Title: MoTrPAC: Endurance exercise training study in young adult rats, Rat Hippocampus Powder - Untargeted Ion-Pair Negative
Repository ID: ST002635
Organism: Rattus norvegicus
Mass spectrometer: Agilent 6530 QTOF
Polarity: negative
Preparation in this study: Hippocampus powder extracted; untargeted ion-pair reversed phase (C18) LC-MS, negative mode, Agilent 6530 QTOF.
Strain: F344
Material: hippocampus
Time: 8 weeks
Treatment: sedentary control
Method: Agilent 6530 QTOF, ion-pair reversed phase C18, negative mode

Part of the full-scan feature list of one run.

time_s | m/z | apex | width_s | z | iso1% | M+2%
516 | 1092.632 | 1.2e3 | 8 | - | - | -
516 | 907.607 | 1.2e3 | 8 | - | - | -
516 | 1126.633 | 1.1e3 | 7 | - | - | -
516 | 1162.089 | 1.1e3 | 6 | - | - | -
516 | 778.093 | 8.9e2 | 18 | - | - | -
517 | 1163.104 | 2.9e3 | 7 | 1 | 70 | 19
517 | 819.084 | 2.4e3 | 9 | - | - | -
517 | 1118.082 | 2.2e3 | 6 | - | - | -
517 | 1106.127 | 2.1e3 | 15 | 1 | 59 | -
517 | 608.030 | 1.9e3 | 10 | 1 | 28 | -
517 | 507.020 | 1.7e3 | 13 | - | - | -
517 | 586.048 | 1.6e3 | 12 | - | - | -
517 | 453.016 | 1.5e3 | 16 | - | - | -
517 | 942.112 | 1.5e3 | 13 | - | - | -
517 | 815.023 | 1.4e3 | 14 | - | - | -
517 | 505.048 | 1.1e3 | 8 | - | - | -
517 | 1184.066 | 9.4e2 | 5 | - | - | -
517 | 1102.117 | 9.2e2 | 8 | - | - | -
517 | 812.040 | 8.9e2 | 7 | - | - | -
517 | 950.095 | 8.8e2 | 7 | - | - | -
518 | 513.036 | 3.5e3 | 15 | - | - | -
518 | 532.045 | 2.9e3 | 12 | 1 | 35 | -
518 | 816.045 | 2.7e3 | 9 | - | - | -
518 | 1185.093 | 2.1e3 | 7 | - | - | -
518 | 814.076 | 1.8e3 | 11 | 1 | 51 | -
518 | 822.060 | 1.5e3 | 17 | - | - | -
518 | 1122.109 | 1.4e3 | 7 | - | - | -
518 | 1183.118 | 1.4e3 | 7 | - | - | -
518 | 537.994 | 1.3e3 | 10 | - | - | -
518 | 614.045 | 1.2e3 | 13 | - | - | -
518 | 589.021 | 1.0e3 | 4 | - | - | -
519 | 516.013 | 3.0e3 | 9 | - | - | -
519 | 970.035 | 1.7e3 | 9 | - | - | -
519 | 915.109 | 1.5e3 | 7 | - | - | -
519 | 795.062 | 1.4e3 | 13 | - | - | -
519 | 1012.313 | 1.3e3 | 10 | - | - | -
519 | 568.045 | 1.2e3 | 7 | - | - | -
519 | 937.091 | 1.1e3 | 5 | - | - | -
519 | 1198.093 | 8.8e2 | 8 | - | - | -
520 | 885.057 | 3.3e3 | 8 | 1 | 37 | -
520 | 535.019 | 2.1e3 | 11 | - | - | -
520 | 529.004 | 1.7e3 | 16 | - | - | -
520 | 879.038 | 1.3e3 | 7 | - | - | -
520 | 920.035 | 1.2e3 | 7 | - | - | -
522 | 685.967 | 1.4e3 | 12 | - | - | -
522 | 617.018 | 1.2e3 | 10 | - | - | -
522 | 964.022 | 8.9e2 | 9 | - | - | -
523 | 600.989 | 1.9e3 | 9 | - | - | -
523 | 1011.313 | 1.4e3 | 13 | - | - | -
525 | 130.945 | 1.7e3 | 26 | - | - | -
526 | 506.154 | 1.0e3 | 7 | - | - | -
527 | 463.012 | 1.3e3 | 17 | - | - | -
530 | 505.001 | 1.0e3 | 17 | - | - | -
533 | 59.015 | 1.0e3 | 25 | - | - | -
534 | 161.914 | 9.2e2 | 4 | - | - | -
536 | 675.108 | 1.3e3 | 6 | - | - | -
536 | 328.045 | 1.1e3 | 7 | - | - | -
539 | 1002.171 | 4.3e3 | 5 | 1 | 47 | 32
539 | 962.182 | 4.2e3 | 4 | 1 | 37 | -
539 | 506.156 | 3.4e3 | 5 | - | - | -
539 | 677.092 | 2.8e3 | 8 | 1 | 27 | -
539 | 740.085 | 2.7e3 | 12 | - | - | -
539 | 1024.152 | 1.6e3 | 6 | - | - | -
539 | 1018.152 | 1.5e3 | 6 | - | - | -
539 | 734.067 | 1.5e3 | 12 | - | - | -
539 | 753.083 | 1.3e3 | 13 | - | - | -
539 | 996.166 | 1.2e3 | 8 | - | - | -
539 | 682.181 | 8.8e2 | 4 | - | - | -
540 | 306.077 | 1.9e3 | 6 | - | - | -
540 | 713.070 | 1.7e3 | 9 | - | - | -
540 | 961.199 | 1.5e3 | 10 | - | - | -
540 | 802.313 | 1.1e3 | 10 | - | - | -
541 | 966.003 | 2.2e3 | 4 | - | - | -
541 | 996.013 | 2.0e3 | 9 | - | - | -
541 | 1008.047 | 1.9e3 | 3 | - | - | -
541 | 1062.019 | 1.8e3 | 4 | - | - | -
541 | 1090.752 | 1.7e3 | 6 | 2 | 70 | -
541 | 1101.737 | 1.4e3 | 8 | 1 | 70 | -
541 | 918.221 | 1.0e3 | 5 | - | - | -
541 | 938.213 | 9.6e2 | 6 | - | - | -
542 | 652.172 | 4.1e3 | 8 | 1 | 41 | 22
542 | 844.359 | 2.5e3 | 9 | 1 | 52 | -
542 | 731.102 | 1.7e3 | 11 | - | - | -
542 | 669.061 | 1.5e3 | 9 | - | - | -
543 | 667.065 | 2.4e3 | 10 | - | - | -
543 | 674.152 | 8.8e2 | 6 | - | - | -
544 | 261.073 | 3.4e3 | 6 | - | - | -
544 | 275.089 | 1.8e3 | 7 | - | - | -
544 | 939.203 | 1.5e3 | 9 | 2 | 57 | -
544 | 928.210 | 1.2e3 | 10 | 2 | 111 | -
544 | 895.209 | 1.0e3 | 9 | - | - | -
545 | 773.197 | 2.1e3 | 7 | - | - | -
545 | 247.058 | 2.1e3 | 6 | - | - | -
545 | 917.199 | 9.8e2 | 4 | - | - | -
545 | 931.208 | 9.3e2 | 7 | - | - | -
546 | 1007.238 | 2.1e3 | 7 | 1 | 49 | 56
546 | 671.078 | 1.6e3 | 11 | - | - | -
546 | 881.191 | 1.5e3 | 6 | 1 | 42 | -
546 | 974.205 | 1.4e3 | 13 | 1 | 60 | -
546 | 846.358 | 1.0e3 | 11 | - | - | -
